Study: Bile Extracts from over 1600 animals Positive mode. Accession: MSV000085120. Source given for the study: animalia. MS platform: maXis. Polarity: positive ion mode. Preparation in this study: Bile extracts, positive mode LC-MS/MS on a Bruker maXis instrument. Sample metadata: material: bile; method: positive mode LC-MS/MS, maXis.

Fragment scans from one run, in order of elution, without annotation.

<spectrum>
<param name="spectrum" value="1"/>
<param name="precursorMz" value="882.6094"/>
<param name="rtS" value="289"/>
<x>309.2563 310.2605 337.2532 355.2612 356.2632 371.2585 373.2718 374.2719 412.2832 426.3011 430.2937 431.2960 446.2877 447.2961 448.3045 449.3079 450.3054</x>
<abundance>21 5 9 26 7 2 14 3 5 2 22 6 5 2 100 28 4</abundance>
</spectrum>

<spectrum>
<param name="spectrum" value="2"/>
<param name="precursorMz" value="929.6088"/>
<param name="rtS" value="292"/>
<x>227.1433 317.2249 319.2410 335.2355 336.2399 337.2514 338.2546 353.2461 371.2575 410.2676 411.2717 412.2830 413.2868 414.2901 426.2971 428.2782 429.2820 430.2932 431.2978 432.3045 446.2885 447.2921 448.3028 449.3063 464.2986 465.3019 466.3135 467.3189</x>
<abundance>4 4 4 33 9 22 5 9 3 32 10 93 27 4 4 53 15 59 15 3 100 29 29 7 42 13 25 6</abundance>
</spectrum>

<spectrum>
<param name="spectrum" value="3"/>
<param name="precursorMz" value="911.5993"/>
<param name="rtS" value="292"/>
<x>309.2560 317.2264 319.2401 335.2357 336.2381 337.2518 338.2508 353.2463 355.2624 371.2575 373.2727 410.2672 411.2711 412.2835 413.2879 414.2979 428.2776 429.2814 430.2930 431.2964 432.3073 446.2892 447.2919 448.3035 449.3092 464.2984 465.3026 466.3139</x>
<abundance>6 4 4 32 7 17 3 9 11 5 7 31 9 58 13 12 54 13 42 11 6 100 28 73 20 33 10 8</abundance>
</spectrum>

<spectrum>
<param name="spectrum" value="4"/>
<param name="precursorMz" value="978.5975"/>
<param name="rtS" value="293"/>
<x>227.1429 317.2232 335.2361 336.2395 337.2499 353.2458 371.2579 410.2681 411.2701 412.2823 413.2846 414.2973 416.3168 428.2784 429.2816 430.2932 431.2987 432.3094 446.2885 447.2923 448.3007 449.3083 464.2992 465.3028 466.3140 467.3156</x>
<abundance>2 3 26 7 9 6 3 26 8 42 11 4 3 46 13 30 8 4 100 29 17 4 46 14 13 3</abundance>
</spectrum>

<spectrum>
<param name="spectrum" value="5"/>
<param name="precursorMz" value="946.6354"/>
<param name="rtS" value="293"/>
<x>335.2366 336.2400 337.2502 353.2463 410.2684 411.2701 412.2821 413.2878 414.2964 416.3116 426.2658 426.3004 428.2776 429.2823 430.2937 431.2969 432.3038 446.2882 447.2932 448.3032 449.3083 464.2988 465.3026 466.3152 467.3197 486.2820 487.2848 488.2966</x>
<abundance>23 5 16 7 29 11 78 22 10 12 7 8 52 14 71 22 7 100 31 44 10 86 25 66 15 50 8 5</abundance>
</spectrum>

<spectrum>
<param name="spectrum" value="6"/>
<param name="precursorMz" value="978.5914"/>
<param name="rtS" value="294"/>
<x>302.1736 317.2267 328.1896 335.2359 336.2395 337.2505 353.2467 371.2566 410.2674 411.2708 412.2834 413.2888 414.2988 416.3155 417.3217 428.2782 429.2822 430.2934 431.2996 432.3085 446.2884 447.2914 448.3006 449.3062 464.2989 465.3019 466.3139 467.3174</x>
<abundance>2 4 2 30 7 8 8 3 29 9 37 10 4 6 2 50 15 29 9 4 100 27 15 3 48 14 12 3</abundance>
</spectrum>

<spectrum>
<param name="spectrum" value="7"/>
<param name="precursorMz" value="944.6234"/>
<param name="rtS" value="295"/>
<x>335.2363 336.2379 337.2498 353.2462 410.2672 411.2701 412.2822 413.2868 416.3135 426.2993 428.2771 429.2800 430.2929 431.3002 444.3080 446.2886 447.2938 448.3027 449.3101 464.2999 465.3039 466.3152 467.3178 486.2797 891.5732 909.5899 910.5931 927.5831</x>
<abundance>35 10 12 8 53 18 55 11 6 7 63 20 62 17 9 100 31 31 8 83 25 39 9 13 11 11 7 7</abundance>
</spectrum>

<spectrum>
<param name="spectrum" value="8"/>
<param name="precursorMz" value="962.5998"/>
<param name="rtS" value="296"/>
<x>309.2555 335.2359 336.2400 337.2514 353.2486 355.2611 373.2733 410.2688 411.2720 412.2828 413.2874 414.2982 415.3008 416.3134 428.2782 429.2802 430.2932 431.2982 432.3013 446.2898 447.2903 448.3039 449.3080 461.2734 464.2974 465.2989 466.3117 486.2823</x>
<abundance>3 17 5 12 4 10 4 17 5 52 14 11 3 4 38 10 100 27 9 48 13 54 14 4 22 6 4 9</abundance>
</spectrum>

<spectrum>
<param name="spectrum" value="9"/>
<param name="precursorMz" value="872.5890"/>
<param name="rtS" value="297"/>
<x>227.1441 253.1587 302.1764 317.2254 328.1916 335.2359 336.2393 337.2509 353.2464 354.2500 371.2577 410.2676 411.2717 412.2829 413.2874 428.2778 429.2824 430.2935 431.2975 446.2885 447.2924 448.3013 449.3081 464.2986 465.3044 466.3139 467.3155</x>
<abundance>3 2 2 5 3 35 8 9 10 2 4 31 10 39 10 53 16 29 7 100 28 17 4 39 12 11 2</abundance>
</spectrum>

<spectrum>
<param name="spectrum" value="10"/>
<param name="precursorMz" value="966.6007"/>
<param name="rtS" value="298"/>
<x>317.2257 328.1878 335.2362 336.2404 337.2508 353.2464 371.2541 383.3289 410.2681 411.2729 412.2835 413.2878 428.2789 429.2828 430.2932 431.2962 446.2893 447.2923 448.3020 449.2770 452.3133 464.2988 465.3021 466.3133 467.2845 470.3224 488.3372 506.3457</x>
<abundance>3 2 26 7 5 6 3 3 26 9 30 8 47 14 23 6 100 29 15 4 2 53 14 9 4 4 8 3</abundance>
</spectrum>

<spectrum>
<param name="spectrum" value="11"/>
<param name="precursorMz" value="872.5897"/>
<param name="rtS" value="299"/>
<x>227.1420 253.1605 302.1763 317.2243 328.1889 335.2358 336.2379 337.2490 338.2578 353.2470 354.2503 371.2613 410.2679 411.2728 412.2831 413.2881 428.2787 429.2841 430.2945 431.2974 446.2889 447.2932 448.3025 449.3102 464.2991 465.3033 466.3148 467.3177</x>
<abundance>4 3 2 5 3 36 9 9 2 9 3 3 33 11 40 10 57 16 26 6 100 27 15 4 35 9 9 2</abundance>
</spectrum>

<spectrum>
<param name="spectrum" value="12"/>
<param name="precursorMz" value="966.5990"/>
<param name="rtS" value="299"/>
<x>227.1451 317.2274 328.1925 335.2363 336.2408 337.2510 353.2471 371.2566 410.2680 411.2740 412.2835 413.2872 428.2790 429.2827 430.2943 431.2989 446.2883 447.2933 448.3025 449.2805 464.2981 465.3020 466.3145 467.2844</x>
<abundance>2 3 2 25 6 6 7 2 26 8 27 7 47 13 20 4 100 27 13 4 54 15 9 4</abundance>
</spectrum>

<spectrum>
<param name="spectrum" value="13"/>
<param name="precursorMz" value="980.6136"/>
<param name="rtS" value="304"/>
<x>317.2253 335.2355 336.2400 337.2504 353.2468 365.3188 371.2562 383.3277 401.3421 410.2674 411.2719 412.2824 413.2871 428.2778 429.2821 430.2932 431.2984 446.2882 447.2918 448.3019 449.3033 463.2861 464.2989 465.3033 466.3120 467.3172 481.2967</x>
<abundance>3 23 6 5 6 2 2 3 2 25 7 26 6 45 12 22 6 100 29 14 3 3 52 15 9 2 4</abundance>
</spectrum>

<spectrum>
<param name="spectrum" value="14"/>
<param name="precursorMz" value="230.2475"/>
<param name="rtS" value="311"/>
<x>114.1288 122.0294 212.2088 212.2393 213.2251 215.0300 230.2486</x>
<abundance>4 5 6 49 5 5 100</abundance>
</spectrum>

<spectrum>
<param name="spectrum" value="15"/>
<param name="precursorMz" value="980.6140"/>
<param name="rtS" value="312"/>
<x>317.2259 335.2364 336.2388 337.2504 353.2461 401.3379 410.2679 411.2720 412.2838 413.2874 414.2977 428.2788 429.2826 430.2935 431.2976 446.2888 447.2917 448.3022 449.3061 450.3179 462.3200 463.2867 464.2982 465.3028 466.3129 467.3159 481.2973 482.2984</x>
<abundance>3 23 6 7 6 2 26 8 37 10 5 43 13 27 6 100 28 14 3 2 4 13 54 16 13 2 12 3</abundance>
</spectrum>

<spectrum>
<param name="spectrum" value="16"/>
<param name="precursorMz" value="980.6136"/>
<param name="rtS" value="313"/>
<x>335.2354 336.2388 337.2514 353.2462 401.3390 410.2673 411.2720 412.2833 413.2896 414.2994 428.2787 429.2807 430.2937 431.3001 432.3086 446.2887 447.2924 448.3019 449.3068 450.3226 462.3214 463.2871 464.2983 465.3027 466.3125 467.3160 481.2975 482.2994</x>
<abundance>20 6 7 5 3 24 6 37 11 6 41 12 28 8 3 100 29 14 4 3 3 18 58 17 15 3 15 4</abundance>
</spectrum>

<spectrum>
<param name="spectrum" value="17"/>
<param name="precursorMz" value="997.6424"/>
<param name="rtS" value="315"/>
<x>335.2367 383.3291 401.3405 402.3467 410.2679 412.2830 413.2886 428.2783 429.2824 430.2940 431.3007 446.2888 447.2928 448.3025 449.3047 454.3892 455.3926 463.2879 464.2982 465.3021 466.3134 467.3177 481.2978 482.2998 483.3026 486.2829 517.3190 534.3459</x>
<abundance>8 8 16 4 12 23 7 21 7 26 7 74 24 17 4 17 4 40 100 25 33 9 47 17 4 9 6 10</abundance>
</spectrum>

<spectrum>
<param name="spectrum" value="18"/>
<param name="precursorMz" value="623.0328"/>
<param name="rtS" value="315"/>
<x>125.9915 269.9376 287.9474 289.9428 292.9231 311.9478 329.9647 331.9540 333.9521 351.9593 353.9552 371.9648 373.9664 391.9772 393.9710 395.9679 413.9734 415.9745 455.9868 457.9841 475.9956 477.9924 478.9919 540.0059 541.0099 558.0170 623.0325</x>
<abundance>4 5 4 7 4 4 4 12 4 10 5 4 4 4 23 4 11 14 18 8 21 38 4 98 15 33 100</abundance>
</spectrum>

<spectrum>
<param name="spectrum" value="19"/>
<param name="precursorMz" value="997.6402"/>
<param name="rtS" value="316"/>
<x>335.2344 383.3293 401.3384 410.2677 412.2827 413.2850 428.2794 429.2838 430.2955 431.3000 446.2882 447.2939 448.3042 454.3293 454.3883 455.3913 463.2863 464.2986 465.3023 466.3138 467.3172 481.2979 482.2998 483.2984 486.2815 517.3184 530.3423 534.3430</x>
<abundance>9 6 13 13 24 6 22 6 27 6 79 23 18 4 16 5 35 100 27 34 7 46 13 4 9 5 5 9</abundance>
</spectrum>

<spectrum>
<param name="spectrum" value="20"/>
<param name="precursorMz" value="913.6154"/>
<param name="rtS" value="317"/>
<x>317.2257 335.2349 336.2381 337.2517 353.2438 355.2628 363.2705 381.2785 395.2908 399.2851 410.2676 411.2716 412.2813 413.2974 414.3000 415.3018 428.2771 429.2824 430.2928 431.3065 432.3104 446.2890 447.2910 448.3039 450.3218 464.2978 465.2980 466.3476</x>
<abundance>6 41 11 16 10 7 8 15 12 9 31 9 53 24 63 19 60 16 28 29 19 100 28 16 11 32 12 12</abundance>
</spectrum>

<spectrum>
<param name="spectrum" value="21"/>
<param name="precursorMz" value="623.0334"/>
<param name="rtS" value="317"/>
<x>149.0967 247.9314 269.9345 289.9446 290.9294 291.9340 331.9555 333.9490 351.9607 352.9412 353.9503 391.9764 393.9712 395.9652 413.9323 413.9781 415.9702 416.9674 455.9894 457.9873 475.9927 477.9900 478.9924 540.0073 541.0117 558.0165 559.0270 623.0349</x>
<abundance>5 5 5 9 4 5 16 4 10 4 4 4 25 4 4 14 14 5 19 6 23 36 7 91 16 30 4 100</abundance>
</spectrum>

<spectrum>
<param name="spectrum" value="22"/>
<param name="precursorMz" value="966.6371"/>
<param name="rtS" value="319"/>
<x>339.2699 365.3178 383.3284 401.3405 402.3434 412.2835 413.2936 414.2991 415.3030 428.2788 430.2927 431.3029 432.3083 433.3116 446.2905 447.2894 448.3021 450.3195 451.3232 459.3427 463.2859 464.2909 465.2897 466.3090 481.2966 482.3010 483.3023 486.2828</x>
<abundance>5 5 7 11 4 10 5 87 26 4 23 7 27 7 11 4 16 20 6 4 100 34 11 8 58 16 6 5</abundance>
</spectrum>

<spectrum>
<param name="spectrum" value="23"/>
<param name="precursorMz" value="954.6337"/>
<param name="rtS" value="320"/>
<x>365.3204 383.3296 384.3347 401.3398 402.3446 419.3495 436.3770 437.3656 441.3334 446.2884 454.3877 455.3914 456.3918 459.3419 463.2864 464.2901 465.2896 481.2970 482.2998 483.2975 486.2822 499.3055 517.3172 518.3199 534.3447 535.3481 536.3467</x>
<abundance>6 24 7 45 14 4 5 6 2 2 45 15 2 4 84 28 6 100 29 8 2 6 12 4 23 8 2</abundance>
</spectrum>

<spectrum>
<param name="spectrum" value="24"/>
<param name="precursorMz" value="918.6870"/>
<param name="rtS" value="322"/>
<x>335.2371 336.2377 337.2513 379.2968 397.3101 398.3127 410.2695 411.2755 412.2834 413.2882 414.2972 415.3181 416.3204 417.3297 428.2788 429.2856 430.2922 431.2937 433.3284 434.3327 446.2905 447.2926 448.3029 464.2975 465.3013 466.3134 468.3667 469.3715</x>
<abundance>10 5 8 9 64 17 9 5 31 11 13 100 30 7 14 8 17 6 18 6 26 14 10 8 5 7 18 7</abundance>
</spectrum>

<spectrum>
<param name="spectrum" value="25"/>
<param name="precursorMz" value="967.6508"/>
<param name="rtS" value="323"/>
<x>339.2709 383.3313 397.3098 401.3416 410.2676 412.2839 413.2908 414.2972 415.3071 416.2966 428.2771 430.2945 431.3000 432.3110 433.3138 446.2899 447.2916 448.3042 450.3199 451.3260 454.3850 463.2870 464.2906 465.2892 481.2968 482.2981 486.2794 501.2764</x>
<abundance>6 7 7 8 7 15 6 100 39 6 10 20 8 25 8 13 7 19 20 7 6 56 24 10 43 14 7 9</abundance>
</spectrum>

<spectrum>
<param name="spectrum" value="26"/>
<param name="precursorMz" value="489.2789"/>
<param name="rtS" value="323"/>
<x>107.0886 121.1042 147.1159 159.1124 199.1532 211.1476 213.1682 227.1442 227.1773 335.2334 383.3304 396.1733 396.2262 397.2374 411.2469 412.2413 413.2678 468.2655 469.2905 470.1882 470.2853 471.2632 472.2684 473.2672 486.1579 486.2827 487.1961 487.2849</x>
<abundance>3 5 3 4 3 3 4 5 3 5 4 3 14 6 7 5 7 5 7 3 9 34 10 4 4 100 5 37</abundance>
</spectrum>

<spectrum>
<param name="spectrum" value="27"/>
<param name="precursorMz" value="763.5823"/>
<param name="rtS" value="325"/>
<x>252.2688 282.2778 283.2817 300.2886 301.2916</x>
<abundance>5 100 19 17 3</abundance>
</spectrum>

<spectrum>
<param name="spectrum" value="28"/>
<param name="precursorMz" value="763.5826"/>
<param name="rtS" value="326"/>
<x>252.2685 264.2690 282.2777 283.2816 300.2884 301.2918</x>
<abundance>4 2 100 19 17 3</abundance>
</spectrum>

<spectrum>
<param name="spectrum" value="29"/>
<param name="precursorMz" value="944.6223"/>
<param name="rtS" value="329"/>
<x>335.2349 336.2418 337.2497 353.2438 410.2673 411.2683 412.2828 413.2867 414.2945 428.2801 429.2833 430.2939 431.2957 446.2892 447.2937 448.3033 449.3051 464.2997 465.3025 466.3139 467.3201 481.3222 486.2817 927.5942 929.5952</x>
<abundance>13 3 6 3 15 4 40 9 4 33 11 39 9 100 26 27 5 99 27 44 9 5 22 3 2</abundance>
</spectrum>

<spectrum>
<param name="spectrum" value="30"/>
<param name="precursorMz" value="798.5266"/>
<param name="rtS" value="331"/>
<x>277.2180 284.2931 302.3022 330.2984 335.2194 336.2250 337.2488 410.2680 411.2710 412.2792 413.2882 428.2816 429.2803 430.2930 431.3016 446.2906 447.2882 448.3020 466.3116 484.3031 485.3042 486.1472 486.2834 487.2867 488.2954 489.3010 798.5190</x>
<abundance>2 4 7 2 15 3 3 2 2 11 4 4 2 7 3 5 5 3 4 17 6 2 100 28 30 6 9</abundance>
</spectrum>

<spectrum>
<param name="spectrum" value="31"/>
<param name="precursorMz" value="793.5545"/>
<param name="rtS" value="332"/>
<x>277.2166 278.2227 282.2793 284.2943 295.2269 302.3024 317.2235 330.2999 331.3051 335.2327 336.2395 353.2443 410.2679 411.2727 412.2877 413.2899 428.2759 429.2834 430.2949 446.2902 447.2930 448.3035 464.3015 465.2986 466.3112 484.3019 485.3093 486.2824</x>
<abundance>45 11 17 11 7 32 9 52 13 48 11 13 37 15 31 11 58 17 25 100 32 13 56 25 13 28 7 26</abundance>
</spectrum>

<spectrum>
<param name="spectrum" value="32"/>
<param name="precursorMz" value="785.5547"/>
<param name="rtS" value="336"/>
<x>184.0714 335.2178 336.2196 337.2198 397.3078 398.3147 415.3183 416.3256 473.3222 474.3260</x>
<abundance>5 100 21 2 4 2 4 3 29 9</abundance>
</spectrum>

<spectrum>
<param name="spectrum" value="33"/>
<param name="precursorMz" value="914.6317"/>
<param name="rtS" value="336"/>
<x>335.2371 336.2379 337.2478 347.2729 353.2449 365.2842 379.2982 395.2947 397.3078 398.3148 410.2674 411.2695 412.2832 413.2919 414.2971 415.3188 416.3226 428.2784 429.2827 430.2925 433.3288 446.2884 447.2914 448.2989 464.2977 465.3008 466.3172 468.3671</x>
<abundance>24 7 8 7 7 9 7 6 67 8 24 7 24 10 14 100 9 39 11 16 18 66 19 9 27 7 6 23</abundance>
</spectrum>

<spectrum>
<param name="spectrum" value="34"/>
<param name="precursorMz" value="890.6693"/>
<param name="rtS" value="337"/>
<x>143.1069 337.2523 347.2707 365.2830 369.2772 370.2816 379.2974 383.2950 387.2877 388.2894 397.3081 398.3116 399.3144 405.2965 412.2838 413.2993 415.3180 416.3211 417.3250 428.2776 430.2906 433.3294 434.3332 440.3358 446.2888 468.3656 469.3679 473.3229</x>
<abundance>5 4 7 10 30 9 7 5 34 8 64 18 3 5 7 3 100 28 5 3 3 20 6 4 6 31 9 5</abundance>
</spectrum>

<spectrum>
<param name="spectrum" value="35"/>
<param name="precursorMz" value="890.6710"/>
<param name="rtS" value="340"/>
<x>335.2383 337.2512 353.2498 369.2764 370.2837 387.2865 388.2906 397.3084 398.3130 410.2648 411.2753 412.2798 413.2934 414.3021 415.3170 416.3250 428.2775 429.2843 430.2923 431.2895 433.3229 446.2921 447.2877 448.3014 464.3024 466.3116 466.3414 486.2816</x>
<abundance>32 21 13 47 17 56 16 62 14 33 23 39 25 23 100 29 52 22 31 14 19 68 25 16 24 14 15 13</abundance>
</spectrum>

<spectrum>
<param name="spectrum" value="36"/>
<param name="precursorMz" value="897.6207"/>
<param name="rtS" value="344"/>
<x>227.1440 317.2208 335.2354 336.2398 337.2525 353.2456 363.3033 381.3147 395.2928 396.2985 399.3216 410.2675 411.2692 412.2829 413.3021 414.3030 416.3153 417.3272 428.2762 429.2823 430.2924 431.2992 446.2879 447.2926 448.2996 464.2985 465.3029 466.3499</x>
<abundance>5 6 41 11 8 10 5 7 31 8 6 35 8 30 48 13 6 5 56 16 18 5 100 31 10 34 8 19</abundance>
</spectrum>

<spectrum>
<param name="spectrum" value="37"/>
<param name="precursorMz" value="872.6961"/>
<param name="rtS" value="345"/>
<x>109.1005 127.1113 255.2065 341.2783 363.2995 364.3074 367.2983 368.3036 369.2751 381.3130 382.3184 385.3093 386.3135 387.2936 395.2945 399.3239 400.3270 403.3189 413.2940 416.3151 417.3293 418.3275 435.3427 438.3562 443.3144 446.2921 452.3741 457.3275</x>
<abundance>14 11 12 10 48 22 84 21 7 70 22 100 30 9 14 63 19 7 9 40 62 19 9 28 7 7 11 7</abundance>
</spectrum>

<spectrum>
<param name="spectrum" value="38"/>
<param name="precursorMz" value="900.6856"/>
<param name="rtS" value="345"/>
<x>127.1117 335.2358 363.3034 381.3127 382.3158 395.2932 396.2965 397.3048 399.3255 400.3275 410.2671 412.2819 413.3026 414.3052 415.3096 417.3338 418.3371 428.2774 430.2951 431.3061 446.2881 447.2918 452.3716 464.2982 465.3044 466.3498 467.3545 471.3053</x>
<abundance>5 11 15 24 6 69 21 5 24 7 10 13 100 32 7 19 6 15 8 5 29 9 7 12 5 43 13 7</abundance>
</spectrum>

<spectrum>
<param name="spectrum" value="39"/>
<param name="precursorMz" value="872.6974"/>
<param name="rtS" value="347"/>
<x>109.1008 127.1113 349.2878 363.3026 365.3177 366.3184 367.2986 368.2970 381.3153 382.3158 383.3305 384.3344 385.3078 386.3111 387.2974 399.3252 400.3268 401.3327 403.3199 404.3185 415.3157 417.3345 418.3378 421.3315 438.3566 452.3737 454.3853 457.3209</x>
<abundance>6 6 14 19 20 5 77 19 34 7 32 9 100 29 4 25 8 6 20 5 7 25 7 7 13 7 4 5</abundance>
</spectrum>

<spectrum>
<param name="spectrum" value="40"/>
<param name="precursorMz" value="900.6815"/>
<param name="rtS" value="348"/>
<x>335.2333 336.2375 337.2494 353.2440 365.3199 381.3146 383.3259 395.2914 396.2931 399.3257 410.2679 411.2765 412.2842 413.3024 414.3017 415.3186 417.3324 428.2782 429.2813 430.2924 431.2985 432.3066 446.2870 447.2897 448.3011 464.2990 465.3031 466.3228</x>
<abundance>32 12 8 9 8 8 13 25 7 7 27 7 36 48 25 21 8 44 12 31 7 7 100 24 16 57 12 17</abundance>
</spectrum>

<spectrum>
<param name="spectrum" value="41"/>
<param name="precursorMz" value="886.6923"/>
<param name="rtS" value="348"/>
<x>127.1116 335.2317 363.3029 365.3173 367.2972 381.3123 382.3127 383.3289 384.3368 385.3102 395.2878 399.3250 400.3286 410.2648 412.2808 413.2981 414.2973 415.3160 416.3201 417.3315 428.2760 429.2768 430.2916 446.2916 447.2941 452.3750 464.2991 466.3289</x>
<abundance>22 38 33 78 30 90 21 100 21 46 27 78 19 31 41 44 40 49 20 63 66 25 31 86 41 20 19 18</abundance>
</spectrum>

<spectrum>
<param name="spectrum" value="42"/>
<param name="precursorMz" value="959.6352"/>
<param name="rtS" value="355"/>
<x>104.1073 184.0740 428.2787 446.2878 459.3431 478.3258 496.3383 497.3419 498.3443</x>
<abundance>10 23 3 3 2 5 100 24 4</abundance>
</spectrum>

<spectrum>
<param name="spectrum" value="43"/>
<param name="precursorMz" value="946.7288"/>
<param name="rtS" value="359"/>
<x>335.2360 379.2989 380.2994 397.3091 398.3112 410.2693 411.3241 412.2830 413.2887 415.3183 428.2797 429.3344 430.2992 430.3364 431.2986 433.3299 446.2882 447.2938 447.3456 448.3047 464.2998 465.3021 466.3131 467.3193 482.3831 486.2810 487.2888 487.3367</x>
<abundance>9 26 9 25 7 14 43 32 9 22 22 100 37 28 12 9 61 21 19 20 67 26 31 10 14 69 15 20</abundance>
</spectrum>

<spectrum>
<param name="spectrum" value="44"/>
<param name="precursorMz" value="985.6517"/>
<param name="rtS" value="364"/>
<x>104.1087 184.0728 335.2365 337.2538 410.2693 412.2847 413.2827 428.2784 429.2759 430.2888 431.2874 446.2898 447.2960 448.3012 449.3120 464.2986 465.3008 466.3148 467.3188 486.1755 486.2826 487.2886 488.2926 489.3109 504.3364 522.3530 523.3582 524.3624</x>
<abundance>11 21 7 3 6 18 4 17 8 15 6 40 17 12 3 49 29 21 7 5 100 27 23 4 4 93 25 6</abundance>
</spectrum>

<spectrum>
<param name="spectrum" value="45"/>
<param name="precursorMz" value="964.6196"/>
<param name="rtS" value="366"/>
<x>227.1415 317.2271 319.2348 335.2357 336.2403 337.2452 353.2455 354.2582 371.2583 410.2667 411.2721 412.2829 413.2918 414.2950 428.2781 429.2809 430.2925 431.2976 446.2877 447.2924 448.2972 449.3102 464.3003 465.2985 466.3082 486.2782 488.2979 545.2986</x>
<abundance>3 5 3 31 9 7 7 3 5 32 9 28 10 5 52 15 19 4 100 28 12 4 42 19 10 5 3 3</abundance>
</spectrum>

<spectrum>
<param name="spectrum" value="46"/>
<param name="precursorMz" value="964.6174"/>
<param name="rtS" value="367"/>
<x>227.1409 335.2362 336.2413 337.2458 353.2516 410.2146 410.2674 411.2744 412.2835 413.2930 414.2997 428.1950 428.2778 429.2822 430.2935 431.2992 446.2882 447.2903 448.3029 449.3048 463.2833 464.3000 465.3008 466.3083 467.3098 486.2787 496.3421 497.3371</x>
<abundance>3 29 9 7 8 3 30 9 32 8 10 4 51 16 22 9 100 33 16 4 3 40 23 9 4 6 3 3</abundance>
</spectrum>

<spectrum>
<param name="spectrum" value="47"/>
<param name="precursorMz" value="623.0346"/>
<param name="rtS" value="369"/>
<x>125.9922 287.9501 289.9425 331.9543 333.9487 349.9611 351.9588 353.9574 393.9695 395.9709 411.9737 413.9781 415.9702 455.9848 457.9860 475.9976 476.9958 477.9889 478.9766 539.9050 540.0059 541.0120 558.0181 559.0248 602.0234 623.0311</x>
<abundance>4 6 8 16 5 4 11 7 25 6 4 18 13 21 5 25 4 44 5 7 95 10 35 5 5 100</abundance>
</spectrum>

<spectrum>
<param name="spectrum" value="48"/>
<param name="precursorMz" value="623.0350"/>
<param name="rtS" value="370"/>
<x>269.9349 287.9447 289.9442 290.9326 291.9431 309.9550 329.9578 331.9554 333.9439 351.9639 353.9530 393.9698 395.9554 413.9767 415.9317 415.9729 416.9597 455.9903 457.9900 475.9928 477.9892 478.9884 540.0073 541.0060 558.0179 559.0286 602.0155 623.0306</x>
<abundance>4 7 8 6 4 6 5 13 5 6 6 25 5 9 5 12 4 22 6 24 40 5 100 12 31 4 4 87</abundance>
</spectrum>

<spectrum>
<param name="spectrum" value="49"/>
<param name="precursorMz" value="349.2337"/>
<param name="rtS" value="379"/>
<x>95.0858 111.1176 127.1086 133.0969 137.1361 145.1057 147.0857 151.1140 184.0773 193.0951 201.1284 209.1200 210.1200 227.1867 255.2956 270.1194 307.0122 347.3074 347.3439 349.2347</x>
<abundance>7 6 5 5 5 5 9 6 6 5 6 11 9 5 5 5 5 5 6 100</abundance>
</spectrum>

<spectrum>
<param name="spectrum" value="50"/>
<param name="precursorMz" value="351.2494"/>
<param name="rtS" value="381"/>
<x>108.0802 109.0705 117.0441 131.0832 133.0638 151.0706 171.1113 175.1171 177.1687 183.1203 184.0710 189.1248 209.0818 209.1118 235.1454 245.1461 252.2656 258.1529 265.2805 285.2225 299.1895 317.1978 336.3383 348.7818 349.1624 349.2365 351.2489</x>
<abundance>3 3 5 3 2 2 2 3 3 4 9 2 2 3 3 2 2 2 4 2 3 2 4 2 3 26 100</abundance>
</spectrum>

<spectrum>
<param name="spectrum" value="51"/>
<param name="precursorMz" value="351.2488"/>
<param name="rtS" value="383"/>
<x>97.0539 104.0656 105.0715 122.0442 124.0229 133.1063 135.0896 143.0796 149.0222 161.1402 162.1458 169.0997 173.1263 184.0653 191.0140 213.1605 225.1669 249.1721 251.1458 253.1561 264.2682 336.3388 349.1465 349.1912 349.2331 351.2470</x>
<abundance>4 3 4 2 2 2 3 3 4 3 2 2 3 5 2 2 3 2 2 2 3 3 2 5 12 100</abundance>
</spectrum>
